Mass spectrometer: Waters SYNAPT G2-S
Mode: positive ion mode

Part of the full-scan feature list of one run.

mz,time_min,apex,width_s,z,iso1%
72.930,1.05,1.3e3,10,-,-
170.973,2.53,1.1e3,7,1,13
170.974,3.04,9.9e2,13,-,-
173.074,4.48,1.2e3,17,1,12
217.103,5.10,4.2e3,29,-,-
284.239,5.20,1.0e3,10,-,-
219.052,5.35,1.4e3,28,-,-
157.079,5.41,2.3e3,33,-,-
239.148,5.51,1.2e3,22,-,-
261.131,5.55,2.8e3,24,-,-
158.092,5.86,1.6e3,26,1,13
305.160,5.87,2.4e3,19,1,16
283.177,5.87,1.8e3,19,-,-
231.119,6.02,1.4e3,51,1,18
349.189,6.23,4.0e3,7,1,23
365.163,6.23,1.6e3,7,1,27
327.205,6.25,5.1e3,8,1,17
344.233,6.25,1.0e3,7,-,-
372.267,6.27,9.5e2,8,-,-
213.107,6.41,3.6e3,34,1,13
217.104,6.47,1.4e3,24,-,-
231.097,6.48,1.2e3,31,-,-
171.095,6.48,9.9e2,24,-,-
257.099,6.50,1.2e3,12,-,-
371.234,6.53,5.1e3,7,-,-
393.217,6.53,3.8e3,6,1,12
388.261,6.53,2.8e3,7,1,21
409.192,6.53,1.8e3,7,-,-
416.295,6.53,1.2e3,6,-,-
216.127,6.62,3.4e3,32,1,15
215.123,6.68,3.1e4,34,-,-
277.096,6.71,2.3e3,25,-,-
415.263,6.82,8.2e3,6,1,19
432.290,6.82,7.2e3,6,1,20
437.246,6.82,5.0e3,6,1,29
453.220,6.82,2.8e3,7,-,-
460.324,6.82,2.5e3,6,1,17
245.135,6.95,1.3e3,22,-,-
476.320,7.02,1.2e4,5,1,25
459.292,7.02,5.0e3,5,1,26
481.275,7.02,4.6e3,7,1,17
334.227,7.05,1.4e3,6,1,16
199.091,7.07,9.5e2,29,-,-
259.152,7.08,2.0e3,17,-,-
520.349,7.14,8.0e3,5,1,25
525.305,7.14,3.8e3,5,-,-
503.321,7.14,2.7e3,5,1,21
541.279,7.14,1.8e3,5,-,-
534.331,7.23,9.5e2,8,-,-
564.378,7.27,9.2e3,6,1,24
569.333,7.27,2.8e3,4,-,-
547.350,7.27,2.0e3,6,-,-
592.410,7.27,1.4e3,3,-,-
318.231,7.27,9.8e2,7,-,-
585.307,7.30,1.1e3,6,-,-
289.166,7.30,1.0e3,7,-,-
608.407,7.36,4.7e3,6,-,-
184.109,7.36,1.5e3,8,-,-
591.380,7.36,1.4e3,6,-,-
613.361,7.36,1.1e3,6,-,-
188.162,7.44,1.0e3,14,-,-
289.164,7.47,1.9e3,23,-,-
158.186,7.50,1.1e3,10,-,-
944.385,7.50,1.1e3,11,1,45
182.187,7.57,3.8e4,9,1,13
287.148,7.57,1.9e3,21,-,-
271.152,7.63,2.4e4,11,1,12
289.142,7.66,4.7e3,13,-,-
251.185,7.66,4.1e3,11,1,8
335.142,7.66,3.5e3,13,1,12
117.086,7.66,1.4e3,11,-,-
273.168,7.69,1.4e5,11,1,12
111.038,7.69,2.6e3,26,-,-
173.077,7.72,1.5e4,22,1,9
155.065,7.72,7.4e3,22,-,-
227.125,7.72,2.0e3,11,-,-
285.131,7.72,1.7e3,11,-,-
245.138,7.72,1.6e3,8,-,-
199.092,7.72,1.2e3,29,-,-
229.139,7.76,3.8e4,15,1,10
239.088,7.76,2.7e4,24,1,12
217.105,7.76,1.9e4,24,1,13
158.186,7.76,2.7e3,9,-,-
291.113,7.76,2.1e3,13,-,-
245.114,7.76,1.3e3,15,-,-
255.062,7.76,1.2e3,26,-,-
243.120,7.79,2.1e3,20,-,-
282.041,7.79,1.3e3,13,-,-
267.157,7.88,1.1e3,13,-,-
118.021,7.94,1.4e3,20,-,-
227.057,7.98,3.5e3,7,-,-
243.031,7.98,2.1e3,7,-,-
211.092,7.98,1.8e3,7,-,-
219.136,7.98,1.6e3,11,-,-
125.091,7.98,1.2e3,9,-,-
200.141,7.98,1.2e3,9,-,-
277.141,7.98,9.5e2,9,-,-
185.111,8.01,8.0e3,13,1,13
257.136,8.10,3.9e4,11,1,14
236.166,8.10,1.4e4,21,1,16
